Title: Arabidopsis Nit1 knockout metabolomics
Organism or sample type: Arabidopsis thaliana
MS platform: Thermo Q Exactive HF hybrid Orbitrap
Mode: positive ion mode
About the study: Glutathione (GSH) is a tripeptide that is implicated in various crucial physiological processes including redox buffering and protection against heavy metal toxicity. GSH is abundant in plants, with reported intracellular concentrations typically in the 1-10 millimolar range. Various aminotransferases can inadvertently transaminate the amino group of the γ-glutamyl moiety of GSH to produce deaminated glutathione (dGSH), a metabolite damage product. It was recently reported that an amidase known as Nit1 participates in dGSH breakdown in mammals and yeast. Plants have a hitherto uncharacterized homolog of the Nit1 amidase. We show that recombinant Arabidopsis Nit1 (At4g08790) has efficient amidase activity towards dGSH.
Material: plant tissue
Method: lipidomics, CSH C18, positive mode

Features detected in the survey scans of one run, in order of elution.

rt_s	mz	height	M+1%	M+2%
499	457.3833	6.8e5	-	-
499	229.1954	6.1e5	-	-
499	445.3821	6.0e5	-	-
499	595.4886	5.7e5	-	-
499	383.3679	5.4e5	-	-
499	134.1069	5.3e5	-	-
499	134.3617	4.7e5	-	-
499	243.2110	4.5e5	-	-
499	121.1013	4.3e5	-	-
499	858.7220	4.4e6	60	18
499	179.1696	4.2e6	15	-
499	341.3207	3.7e6	32	-
499	179.4151	3.5e6	-	-
499	217.1952	3.2e6	-	-
499	409.3834	3.1e6	35	-
499	381.3519	2.7e6	33	-
499	203.1797	2.6e6	17	-
499	191.1795	2.5e6	-	-
499	177.1640	2.5e6	12	-
499	149.1327	2.4e6	10	-
499	179.4203	2.3e6	-	-
499	189.1639	2.1e6	-	-
499	395.3678	2.0e6	30	-
499	205.1954	1.8e6	15	-
499	749.6228	1.7e6	50	-
499	163.1482	1.7e6	-	-
499	463.4307	1.6e6	-	-
499	273.2580	1.6e6	32	-
499	545.5086	1.5e6	-	-
499	391.3361	1.4e6	38	-
499	313.2892	1.4e6	-	-
499	285.2580	1.2e6	19	-
499	325.2892	1.2e6	17	-
499	135.1169	1.2e6	-	-
499	353.3207	1.1e6	27	-
499	137.1326	9.0e5	-	-
499	449.4146	8.8e5	-	-
499	304.2106	8.7e5	-	-
499	271.2423	8.4e5	-	-
499	161.1326	8.3e5	-	-
499	532.4964	8.2e5	-	-
499	766.6503	7.8e5	-	-
499	299.2737	7.2e5	-	-
499	716.3208	6.9e5	-	-
499	128.0621	6.8e5	-	-
499	133.1012	6.7e5	-	-
499	491.4612	6.7e5	28	-
499	175.1483	6.2e5	-	-
499	673.5925	6.2e5	-	-
499	878.6614	6.0e5	-	-
499	159.1170	5.7e5	-	-
499	367.3364	5.5e5	-	-
499	739.6050	5.5e5	-	-
499	517.4771	5.5e5	-	-
499	147.1170	5.4e5	-	-
499	170.4055	5.4e5	-	-
499	543.4933	5.3e5	-	-
499	315.3050	5.1e5	-	-
500	477.4460	3.5e6	44	-
500	327.3049	2.6e6	-	-
500	259.2423	2.1e6	12	-
500	599.5556	1.8e6	51	-
500	245.2267	1.6e6	-	-
500	863.6738	1.5e6	70	13
500	257.2266	1.3e6	14	-
500	475.4307	1.0e6	-	-
500	724.6346	1.0e6	-	-
500	461.4147	9.0e5	19	-
500	423.3990	6.9e5	-	-
500	717.0205	6.6e5	-	-
500	479.3931	6.0e5	-	-
500	219.2110	5.5e5	-	-
500	194.1212	5.4e5	-	-
500	287.2736	6.2e5	-	-
500	693.8083	5.8e5	-	-
501	693.7938	6.7e5	-	-
501	717.7332	1.8e6	-	-
501	716.7675	1.7e6	-	-
501	421.3833	1.0e6	19	-
501	339.3052	9.4e5	-	-
501	355.3364	8.8e5	-	-
501	328.3083	7.7e5	-	-
501	546.5124	6.9e5	-	-
501	740.6825	6.2e5	-	-
501	218.1986	4.4e5	-	-
501	676.6039	3.6e6	48	-
501	700.6692	3.1e6	25	-
501	850.6184	3.0e6	69	21
501	737.6002	2.7e6	48	-
501	531.4932	1.8e6	-	-
501	743.6821	1.5e6	51	-
501	779.5849	7.9e5	60	-
501	393.3523	7.5e5	-	-
501	489.4462	6.9e5	-	-
501	464.4338	6.5e5	-	-
501	740.6980	5.6e5	-	-
501	276.1992	5.5e5	-	-
501	190.1673	5.3e5	-	-
501	123.1169	5.0e5	-	-
501	180.4034	4.3e5	-	-
502	367.2678	7.1e5	-	-
502	681.5637	5.1e5	-	-
503	142.0041	4.4e5	-	-
503	214.1006	1.3e6	-	-
503	1032.2912	3.5e6	85	64
503	1007.2899	2.5e6	96	81
503	812.6557	2.1e6	62	-
503	981.3990	1.9e6	90	55
503	698.5883	1.7e6	60	-
503	803.7112	1.7e6	62	-
503	1051.3577	1.3e6	-	-
503	1050.3577	1.0e6	-	-
503	798.7551	1.0e6	40	-
503	767.6536	6.6e5	-	-
503	817.6116	6.5e5	78	-
503	678.6106	6.3e5	-	-
503	656.5982	5.8e5	-	-
504	1031.2903	3.3e6	-	-
504	245.0654	3.2e6	-	-
504	245.3154	3.0e6	-	-
504	245.5650	2.8e6	31	-
504	245.0735	1.9e6	-	-
504	245.3235	1.7e6	-	-
504	245.5730	1.7e6	-	-
504	245.8148	1.7e6	-	-
504	981.3719	1.6e6	-	-
504	965.2549	1.3e6	78	64
504	245.8229	1.0e6	-	-
504	492.4052	4.3e5	-	-
505	131.1625	2.0e6	-	-
506	679.6179	4.3e5	-	-
506	714.6558	4.5e6	65	-
506	1024.8033	8.5e5	61	-
506	720.6150	5.6e5	-	-
506	1029.7589	5.3e5	64	-
506	216.9230	5.2e5	-	-
507	719.6110	7.4e5	-	-
507	697.6294	6.9e5	40	-
508	658.6140	7.6e5	41	-
509	696.6878	1.4e6	63	12
509	216.1544	6.3e5	-	-
509	951.7374	6.0e5	56	15
509	902.5889	5.2e5	56	19
509	131.1625	1.9e6	-	-
510	708.6878	4.3e5	58	-
510	814.6632	2.7e6	18	3
510	796.6334	2.2e6	-	-
510	660.6304	9.7e5	43	-
510	839.6681	4.5e5	-	-
510	882.7352	4.3e5	85	16
511	197.0811	4.5e5	-	-
512	817.6120	4.4e6	55	19
512	895.6800	4.2e6	63	25
512	795.6300	3.6e6	-	-
512	797.6368	7.6e5	25	-
512	800.7291	5.0e5	74	-
512	911.6543	4.4e5	52	-
513	163.1331	1.9e6	-	-
514	214.1018	1.4e6	-	-
514	240.2689	2.0e6	17	-
514	666.5834	1.8e6	49	14
514	718.6874	1.7e6	44	11
514	597.4889	1.5e6	45	-
514	599.5046	1.4e6	34	-
514	836.7301	8.0e5	64	17
516	214.0743	6.0e5	-	-
517	766.6513	2.6e6	57	-
517	710.6460	1.4e6	62	-
517	747.6087	6.6e5	74	-
517	749.6222	6.1e5	-	-
517	1010.8545	4.4e5	-	-
517	324.2173	1.1e6	-	-
517	323.1971	4.5e5	-	-
518	397.3836	1.2e6	33	-
518	413.2668	1.9e6	28	-
518	941.6528	8.6e5	62	26
518	715.6016	7.4e5	64	-
518	395.3678	6.5e5	26	-
518	626.5884	4.8e5	40	-
518	317.1153	4.6e5	-	-
518	779.5278	4.5e5	70	-
518	167.0341	4.4e5	-	-
519	851.6744	6.2e5	60	25
519	746.0020	5.0e5	92	-
519	1015.8103	5.3e5	-	-
519	846.7193	4.8e5	48	13
520	716.6718	3.9e6	50	-
520	712.6613	5.9e5	-	-
520	1041.2838	1.5e6	82	49
520	1040.2840	1.4e6	-	-
520	675.5900	9.8e5	46	15
520	670.6357	7.6e5	48	-
520	739.6015	7.0e5	49	-
520	792.6119	5.7e5	72	22
520	626.6240	5.7e5	52	-
520	979.7587	5.5e5	62	-
520	1021.8005	4.9e5	67	15
520	926.7585	4.4e5	62	12
521	1016.8469	1.2e6	84	-
521	439.3941	5.7e5	-	-
